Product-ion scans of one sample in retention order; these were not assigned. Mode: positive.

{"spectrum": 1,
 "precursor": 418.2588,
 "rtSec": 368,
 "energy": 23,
 "moz": [81.9282, 120.1399, 228.9642, 405.4384],
 "ab": [331, 292, 999, 299]}

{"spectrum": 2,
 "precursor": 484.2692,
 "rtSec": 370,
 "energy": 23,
 "moz": [76.0127, 89.0599, 94.9780, 122.8914, 170.8805, 198.2073, 202.0893, 228.9613, 467.3557, 484.2745],
 "ab": [85, 79, 76, 87, 74, 78, 150, 124, 128, 999]}

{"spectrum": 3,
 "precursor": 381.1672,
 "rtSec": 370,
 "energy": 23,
 "moz": [88.0552, 88.9781, 99.0192, 105.0106, 112.0271, 114.0392, 115.0908, 138.0503, 381.1671],
 "ab": [15, 18, 14, 14, 14, 16, 17, 17, 999]}

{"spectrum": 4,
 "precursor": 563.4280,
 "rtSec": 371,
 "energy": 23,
 "moz": [563.4274],
 "ab": [999]}

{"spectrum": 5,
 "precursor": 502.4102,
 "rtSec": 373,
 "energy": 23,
 "moz": [58.0820, 159.9776, 167.0560, 202.0777, 281.0509, 299.0619, 317.9572, 351.2250, 415.0367, 471.4046, 489.4160],
 "ab": [140, 145, 214, 999, 275, 712, 137, 160, 421, 219, 453]}

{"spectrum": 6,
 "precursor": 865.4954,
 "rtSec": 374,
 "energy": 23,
 "moz": [184.0731, 202.0783, 208.0804, 228.9637, 291.8507, 331.0768, 509.2049, 524.7182, 781.0373, 865.4953],
 "ab": [7, 28, 8, 11, 7, 7, 15, 7, 7, 999]}

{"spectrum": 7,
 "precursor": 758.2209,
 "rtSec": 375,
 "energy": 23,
 "moz": [149.0451, 184.0732, 202.0777, 221.0847, 239.0956, 281.0510, 299.0616, 341.0178, 355.0702, 359.0283, 415.0366, 429.0886, 433.2300, 503.1070],
 "ab": [144, 415, 256, 180, 162, 539, 999, 148, 563, 460, 404, 794, 191, 536]}

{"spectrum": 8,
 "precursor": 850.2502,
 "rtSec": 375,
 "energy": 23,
 "moz": [171.8558, 184.0738, 202.0779, 223.0650, 228.9707, 281.0545, 298.0173, 355.0700, 359.0286, 371.1025, 398.2621, 429.0902, 445.1222, 635.6341],
 "ab": [169, 655, 999, 157, 360, 148, 169, 957, 182, 543, 166, 226, 208, 200]}

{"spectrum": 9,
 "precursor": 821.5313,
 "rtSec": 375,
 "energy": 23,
 "moz": [98.0825, 184.0734, 191.0047, 202.0776, 228.9666, 261.9998, 339.2894, 374.3615, 385.2748, 396.0814, 459.2485, 483.2494],
 "ab": [94, 621, 90, 465, 102, 98, 999, 101, 285, 103, 477, 721]}

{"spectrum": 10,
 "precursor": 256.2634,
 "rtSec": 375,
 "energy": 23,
 "moz": [256.2632],
 "ab": [999]}

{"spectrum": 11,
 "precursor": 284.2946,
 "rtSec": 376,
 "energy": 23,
 "moz": [202.0776, 284.2946],
 "ab": [6, 999]}

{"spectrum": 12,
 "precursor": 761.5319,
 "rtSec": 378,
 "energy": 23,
 "moz": [184.0734, 185.0773, 228.9570, 228.9717, 281.0506, 282.0521, 299.0618, 300.0615, 301.0591, 418.0345, 430.0901, 498.3768, 500.3943, 505.1037],
 "ab": [999, 91, 104, 148, 73, 63, 103, 108, 102, 65, 71, 72, 73, 78]}

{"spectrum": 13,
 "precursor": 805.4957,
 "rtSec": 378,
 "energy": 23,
 "moz": [184.0734, 185.0772, 805.4952],
 "ab": [190, 20, 999]}

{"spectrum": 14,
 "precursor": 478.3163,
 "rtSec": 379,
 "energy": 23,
 "moz": [137.9170, 177.9058, 228.9589, 228.9736, 246.1709, 381.9344],
 "ab": [523, 562, 859, 999, 528, 578]}

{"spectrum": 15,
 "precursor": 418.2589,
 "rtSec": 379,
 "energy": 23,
 "moz": [102.8475, 160.0205, 228.9657, 255.2591],
 "ab": [810, 621, 999, 564]}

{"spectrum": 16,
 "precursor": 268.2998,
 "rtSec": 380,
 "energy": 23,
 "moz": [60.6599, 68.7183, 88.4240, 88.5079, 103.0437, 108.8167, 117.6427, 126.7983, 228.9636, 268.2997],
 "ab": [10, 10, 11, 12, 9, 12, 10, 12, 41, 999]}

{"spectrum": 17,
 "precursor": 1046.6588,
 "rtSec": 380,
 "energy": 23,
 "moz": [884.6000, 1046.6578],
 "ab": [7, 999]}

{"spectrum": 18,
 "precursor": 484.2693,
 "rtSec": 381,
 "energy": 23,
 "moz": [69.9218, 130.9030, 133.0860, 194.0781, 228.9605, 228.9734, 248.7419, 330.2018, 399.1774, 467.3603, 484.2746],
 "ab": [65, 65, 93, 61, 189, 86, 72, 74, 77, 129, 999]}

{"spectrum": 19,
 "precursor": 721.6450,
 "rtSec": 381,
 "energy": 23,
 "moz": [184.0733, 202.0895, 228.9673, 380.3165, 467.3603, 721.6441],
 "ab": [230, 13, 13, 25, 15, 999]}

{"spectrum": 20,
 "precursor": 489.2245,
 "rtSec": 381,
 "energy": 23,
 "moz": [76.1089, 222.2461, 228.9630, 267.7632, 286.0071, 377.1878, 433.2495, 489.2254],
 "ab": [14, 15, 16, 16, 14, 69, 101, 999]}

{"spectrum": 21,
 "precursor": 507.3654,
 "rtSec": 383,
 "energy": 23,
 "moz": [228.9660, 341.2693, 507.3651],
 "ab": [20, 11, 999]}

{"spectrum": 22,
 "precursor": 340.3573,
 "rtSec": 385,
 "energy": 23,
 "moz": [340.2940, 340.3572],
 "ab": [63, 999]}

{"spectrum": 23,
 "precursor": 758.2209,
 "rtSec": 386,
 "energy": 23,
 "moz": [149.0452, 184.0733, 202.0892, 221.0845, 225.0437, 239.0954, 281.0513, 299.0616, 341.0192, 355.0699, 359.0291, 415.0367, 429.0885, 503.1075],
 "ab": [139, 527, 90, 207, 86, 188, 514, 999, 106, 551, 374, 442, 685, 735]}

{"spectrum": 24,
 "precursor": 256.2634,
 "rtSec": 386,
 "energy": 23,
 "moz": [256.2631],
 "ab": [999]}

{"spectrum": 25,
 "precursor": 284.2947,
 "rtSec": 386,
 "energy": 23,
 "moz": [284.2946],
 "ab": [999]}

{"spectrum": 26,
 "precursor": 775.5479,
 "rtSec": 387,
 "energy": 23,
 "moz": [184.0734, 185.0774, 202.0890, 202.9462, 280.0023, 323.0219, 324.3276, 339.2896, 372.8461, 408.0522, 461.1993, 466.4528, 519.1165, 731.2912],
 "ab": [999, 94, 77, 42, 45, 55, 43, 195, 44, 44, 46, 41, 45, 47]}

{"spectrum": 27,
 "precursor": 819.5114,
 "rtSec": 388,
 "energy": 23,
 "moz": [184.0733, 202.0894, 463.2184, 481.2295, 819.5106],
 "ab": [29, 6, 7, 9, 999]}

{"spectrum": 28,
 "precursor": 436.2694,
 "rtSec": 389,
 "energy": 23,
 "moz": [68.0295, 78.9492, 88.0557, 88.9781, 145.1044, 202.0892, 206.0339, 228.9615, 304.3645, 316.9383, 391.4099, 410.8429],
 "ab": [444, 440, 411, 491, 520, 999, 407, 591, 447, 465, 484, 537]}

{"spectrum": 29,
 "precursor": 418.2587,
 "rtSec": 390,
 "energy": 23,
 "moz": [94.9496, 192.9671, 216.2127, 313.2200, 329.1912],
 "ab": [832, 999, 786, 976, 912]}

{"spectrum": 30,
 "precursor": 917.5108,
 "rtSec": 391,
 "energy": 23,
 "moz": [202.0779, 286.9903, 917.5115],
 "ab": [16, 215, 999]}

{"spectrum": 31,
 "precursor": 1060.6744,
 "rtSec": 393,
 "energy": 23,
 "moz": [898.6179, 1060.6742],
 "ab": [6, 999]}

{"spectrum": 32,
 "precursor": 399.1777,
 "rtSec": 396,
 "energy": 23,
 "moz": [116.1069, 134.1176, 137.0163, 147.9716, 189.9130, 198.8521, 213.9538, 228.9707, 276.3167, 324.2968, 380.3537, 381.3587, 399.1776],
 "ab": [14, 19, 5, 6, 6, 5, 6, 8, 6, 8, 13, 7, 999]}

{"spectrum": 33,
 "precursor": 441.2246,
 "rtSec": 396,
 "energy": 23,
 "moz": [355.2484, 441.2245],
 "ab": [12, 999]}

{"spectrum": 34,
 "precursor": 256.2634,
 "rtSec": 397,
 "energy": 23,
 "moz": [256.2631],
 "ab": [999]}

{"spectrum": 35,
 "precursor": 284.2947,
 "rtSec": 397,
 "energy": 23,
 "moz": [284.2945],
 "ab": [999]}

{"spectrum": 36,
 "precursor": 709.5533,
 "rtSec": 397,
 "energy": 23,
 "moz": [184.0733, 709.5525],
 "ab": [999, 221]}

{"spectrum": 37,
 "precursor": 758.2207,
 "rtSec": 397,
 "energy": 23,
 "moz": [184.0733, 202.0892, 221.0845, 239.0954, 281.0510, 295.1031, 299.0617, 341.0178, 355.0691, 359.0283, 415.0366, 429.0891, 503.1074, 617.4547],
 "ab": [402, 82, 185, 187, 490, 83, 999, 167, 426, 341, 426, 692, 559, 123]}

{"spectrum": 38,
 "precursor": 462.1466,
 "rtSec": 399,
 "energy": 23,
 "moz": [58.9774, 65.8992, 91.0040, 106.9394, 202.0892, 365.0851],
 "ab": [489, 461, 425, 449, 999, 536]}

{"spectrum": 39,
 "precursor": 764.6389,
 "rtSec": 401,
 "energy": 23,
 "moz": [184.0732, 482.3828, 500.3939, 623.4966, 705.4451, 764.6383],
 "ab": [41, 8, 48, 7, 6, 999]}

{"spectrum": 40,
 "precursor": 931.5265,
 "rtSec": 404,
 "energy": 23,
 "moz": [286.9901, 931.5262],
 "ab": [208, 999]}

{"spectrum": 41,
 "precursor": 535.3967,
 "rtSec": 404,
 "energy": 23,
 "moz": [60.0415, 65.9957, 90.8804, 228.9677, 244.8366, 281.0509, 299.0625, 318.1685, 363.4467, 369.3008, 370.3031, 415.0378, 470.1221, 535.3954],
 "ab": [188, 189, 203, 474, 187, 278, 421, 193, 225, 196, 389, 200, 181, 999]}

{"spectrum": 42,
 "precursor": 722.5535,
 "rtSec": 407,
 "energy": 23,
 "moz": [184.0733, 185.0769, 693.0117, 722.5529],
 "ab": [227, 20, 11, 999]}

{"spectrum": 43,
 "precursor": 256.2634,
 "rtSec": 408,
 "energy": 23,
 "moz": [256.2632],
 "ab": [999]}

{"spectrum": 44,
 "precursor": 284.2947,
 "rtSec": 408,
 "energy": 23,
 "moz": [284.2945],
 "ab": [999]}

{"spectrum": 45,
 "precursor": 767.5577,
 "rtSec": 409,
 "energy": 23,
 "moz": [184.0733, 582.5499, 644.4373],
 "ab": [184, 999, 68]}

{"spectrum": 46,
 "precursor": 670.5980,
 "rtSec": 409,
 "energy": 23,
 "moz": [102.1278, 108.9399, 184.0731, 228.9608, 228.9728, 301.1950, 557.3495],
 "ab": [999, 497, 438, 504, 476, 398, 380]}

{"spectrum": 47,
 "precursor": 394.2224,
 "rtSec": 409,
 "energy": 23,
 "moz": [56.0294, 67.0693, 78.9818, 193.8898, 228.9718, 256.9874, 363.7178, 366.6715],
 "ab": [510, 556, 509, 525, 999, 575, 616, 632]}

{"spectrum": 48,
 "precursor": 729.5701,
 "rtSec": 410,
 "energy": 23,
 "moz": [184.0732, 670.5012, 711.5598, 729.5700],
 "ab": [877, 40, 999, 57]}

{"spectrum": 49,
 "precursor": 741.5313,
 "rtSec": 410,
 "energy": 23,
 "moz": [86.0964, 146.9819, 162.9557, 184.0733, 362.1561, 536.4755, 557.4547, 558.4595, 682.4536, 741.5248],
 "ab": [121, 91, 89, 320, 48, 43, 42, 243, 999, 878]}

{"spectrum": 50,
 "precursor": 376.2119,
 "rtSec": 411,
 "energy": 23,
 "moz": [228.9635, 315.7990, 343.8990, 376.2111],
 "ab": [999, 326, 344, 417]}

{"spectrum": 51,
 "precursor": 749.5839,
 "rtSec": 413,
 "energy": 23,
 "moz": [184.0732, 749.5834],
 "ab": [999, 228]}

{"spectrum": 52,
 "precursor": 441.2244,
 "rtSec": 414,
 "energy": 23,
 "moz": [148.9148, 167.8711, 299.2631, 375.2207, 441.2244],
 "ab": [10, 8, 9, 9, 999]}

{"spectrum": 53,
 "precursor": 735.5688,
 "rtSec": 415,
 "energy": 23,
 "moz": [184.0732, 735.5672],
 "ab": [999, 227]}

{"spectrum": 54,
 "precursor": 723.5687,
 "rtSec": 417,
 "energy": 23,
 "moz": [184.0732, 723.5683],
 "ab": [999, 226]}

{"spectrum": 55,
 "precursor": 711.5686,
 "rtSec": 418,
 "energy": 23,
 "moz": [184.0732, 711.5662],
 "ab": [999, 307]}

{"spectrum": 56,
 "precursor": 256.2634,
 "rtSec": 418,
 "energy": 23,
 "moz": [256.2632],
 "ab": [999]}

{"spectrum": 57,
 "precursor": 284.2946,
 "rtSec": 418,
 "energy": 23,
 "moz": [284.2944],
 "ab": [999]}

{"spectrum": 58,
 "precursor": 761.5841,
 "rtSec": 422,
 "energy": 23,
 "moz": [184.0733, 577.5185, 761.5811],
 "ab": [999, 120, 233]}

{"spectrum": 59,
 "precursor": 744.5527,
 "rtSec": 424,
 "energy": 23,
 "moz": [184.0733, 744.5528],
 "ab": [999, 211]}

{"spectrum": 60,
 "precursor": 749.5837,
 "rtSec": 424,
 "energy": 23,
 "moz": [184.0732, 749.5833],
 "ab": [999, 227]}

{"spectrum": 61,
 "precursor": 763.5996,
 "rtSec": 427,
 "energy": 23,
 "moz": [184.0731, 623.5017, 763.5983],
 "ab": [999, 42, 234]}

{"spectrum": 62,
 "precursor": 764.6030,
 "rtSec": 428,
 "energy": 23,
 "moz": [184.0732, 185.0770, 623.5021, 764.6006],
 "ab": [999, 122, 161, 258]}

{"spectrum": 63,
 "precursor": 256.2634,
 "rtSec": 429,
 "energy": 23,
 "moz": [256.2632],
 "ab": [999]}

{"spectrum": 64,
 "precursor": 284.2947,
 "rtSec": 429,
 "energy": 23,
 "moz": [284.2945],
 "ab": [999]}

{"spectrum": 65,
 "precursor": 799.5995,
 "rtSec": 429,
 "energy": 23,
 "moz": [184.0732, 195.0029, 207.9981, 799.6057],
 "ab": [999, 45, 73, 200]}

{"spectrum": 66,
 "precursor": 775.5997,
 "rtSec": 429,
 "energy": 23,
 "moz": [184.0732, 591.5341, 775.5969],
 "ab": [999, 190, 196]}

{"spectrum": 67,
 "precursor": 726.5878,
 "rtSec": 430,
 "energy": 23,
 "moz": [164.0083, 184.0732, 185.0768, 563.5030, 585.4844, 667.4860, 683.4609, 726.5830],
 "ab": [161, 999, 151, 42, 122, 108, 154, 298]}

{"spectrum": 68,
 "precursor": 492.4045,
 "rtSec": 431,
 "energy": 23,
 "moz": [65.9722, 88.0940, 119.8952, 129.0987, 135.0805, 137.9358, 202.0894, 228.9706, 241.0745, 310.6900, 451.5308, 470.1537],
 "ab": [496, 512, 474, 482, 781, 465, 999, 817, 478, 512, 583, 468]}

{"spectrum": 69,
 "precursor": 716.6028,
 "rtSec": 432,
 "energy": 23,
 "moz": [184.0731, 536.5394, 554.5497, 575.5026],
 "ab": [999, 102, 60, 366]}

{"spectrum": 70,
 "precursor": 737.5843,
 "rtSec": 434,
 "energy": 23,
 "moz": [184.0733, 737.5839],
 "ab": [999, 220]}

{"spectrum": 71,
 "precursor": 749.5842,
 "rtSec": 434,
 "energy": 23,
 "moz": [184.0732, 185.0770, 749.5816],
 "ab": [999, 40, 243]}

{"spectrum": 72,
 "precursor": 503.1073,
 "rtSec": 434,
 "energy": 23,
 "moz": [73.0468, 149.0448, 167.0554, 221.0843, 239.0949, 281.0509, 299.0616, 341.0178, 344.9765, 359.0285, 415.0365, 503.1073],
 "ab": [63, 361, 227, 105, 120, 416, 999, 100, 145, 230, 835, 185]}

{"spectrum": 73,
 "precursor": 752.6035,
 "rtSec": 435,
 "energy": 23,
 "moz": [184.0733, 185.0770, 752.6024],
 "ab": [999, 142, 288]}

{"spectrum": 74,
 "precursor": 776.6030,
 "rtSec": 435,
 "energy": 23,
 "moz": [184.0732, 185.0770, 591.5340, 592.5377, 776.5999],
 "ab": [999, 106, 838, 58, 267]}

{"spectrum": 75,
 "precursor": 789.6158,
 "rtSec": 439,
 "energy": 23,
 "moz": [184.0732, 605.5496, 648.5034, 730.4832, 789.6153],
 "ab": [999, 227, 57, 44, 212]}

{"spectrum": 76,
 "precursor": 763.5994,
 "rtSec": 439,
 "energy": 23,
 "moz": [184.0732, 763.5993],
 "ab": [999, 225]}

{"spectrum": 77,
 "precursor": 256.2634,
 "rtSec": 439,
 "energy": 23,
 "moz": [256.2632],
 "ab": [999]}

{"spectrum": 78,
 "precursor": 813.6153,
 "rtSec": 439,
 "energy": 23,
 "moz": [184.0732, 207.9982, 606.5527, 628.5353, 813.6141],
 "ab": [999, 230, 62, 42, 206]}

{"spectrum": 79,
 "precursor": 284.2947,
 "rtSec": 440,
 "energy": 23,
 "moz": [284.2946],
 "ab": [999]}

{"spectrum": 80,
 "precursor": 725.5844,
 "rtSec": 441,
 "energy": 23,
 "moz": [184.0732, 362.2772, 666.4823, 725.5844],
 "ab": [999, 40, 56, 243]}

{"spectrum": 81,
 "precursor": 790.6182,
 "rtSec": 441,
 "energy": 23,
 "moz": [184.0732, 185.0769, 605.5493, 606.5530, 790.6226],
 "ab": [558, 60, 999, 45, 122]}

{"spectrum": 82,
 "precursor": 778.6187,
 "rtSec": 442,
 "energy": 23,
 "moz": [184.0732, 185.0768, 637.5176, 638.5215, 778.6167],
 "ab": [999, 123, 493, 42, 269]}

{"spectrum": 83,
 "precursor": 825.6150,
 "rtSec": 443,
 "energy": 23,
 "moz": [184.0732, 825.6149],
 "ab": [999, 270]}

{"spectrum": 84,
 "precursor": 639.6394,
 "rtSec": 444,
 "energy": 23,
 "moz": [74.8872, 130.8353, 190.9788, 196.1661, 198.0414, 202.0893, 245.2860, 307.0053, 390.3801, 405.3216, 455.0957],
 "ab": [641, 587, 669, 572, 541, 999, 583, 647, 644, 973, 604]}

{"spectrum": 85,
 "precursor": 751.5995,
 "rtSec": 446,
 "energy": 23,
 "moz": [184.0732, 751.5990],
 "ab": [999, 231]}

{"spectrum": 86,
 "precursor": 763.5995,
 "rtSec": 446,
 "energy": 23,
 "moz": [85.1011, 102.1276, 184.0732, 185.0769, 607.3907, 623.4980, 663.4521, 721.4761],
 "ab": [46, 938, 999, 103, 136, 89, 255, 55]}

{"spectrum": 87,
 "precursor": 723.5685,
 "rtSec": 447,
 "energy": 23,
 "moz": [361.2735, 582.5497],
 "ab": [111, 999]}

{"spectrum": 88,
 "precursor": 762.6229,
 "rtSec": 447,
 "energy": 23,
 "moz": [100.1121, 184.0733, 185.0770, 186.0778, 498.3788, 500.3945, 577.5190, 762.6202],
 "ab": [15, 308, 50, 22, 37, 15, 18, 999]}

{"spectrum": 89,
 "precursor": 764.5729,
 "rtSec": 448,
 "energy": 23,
 "moz": [184.0731],
 "ab": [999]}

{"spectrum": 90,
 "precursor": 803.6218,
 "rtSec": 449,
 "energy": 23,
 "moz": [184.0732, 185.0768, 186.0775, 803.6205],
 "ab": [999, 188, 71, 259]}

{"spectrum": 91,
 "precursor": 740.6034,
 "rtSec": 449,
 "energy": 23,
 "moz": [120.9661, 164.0082, 184.0732, 185.0768, 577.5181, 599.5001, 681.4830, 697.4765, 740.6014],
 "ab": [58, 414, 999, 136, 121, 321, 62, 398, 244]}

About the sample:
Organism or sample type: Homo sapiens
Acquired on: Thermo Orbitrap Exploris 240
Study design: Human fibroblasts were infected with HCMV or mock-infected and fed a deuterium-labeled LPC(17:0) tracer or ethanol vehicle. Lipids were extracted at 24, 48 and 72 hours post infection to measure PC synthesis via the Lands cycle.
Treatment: mock infection
Material: cultured fibroblast cells
Time: 48 hours post infection
Strain: HFF-hTERT fibroblasts
Run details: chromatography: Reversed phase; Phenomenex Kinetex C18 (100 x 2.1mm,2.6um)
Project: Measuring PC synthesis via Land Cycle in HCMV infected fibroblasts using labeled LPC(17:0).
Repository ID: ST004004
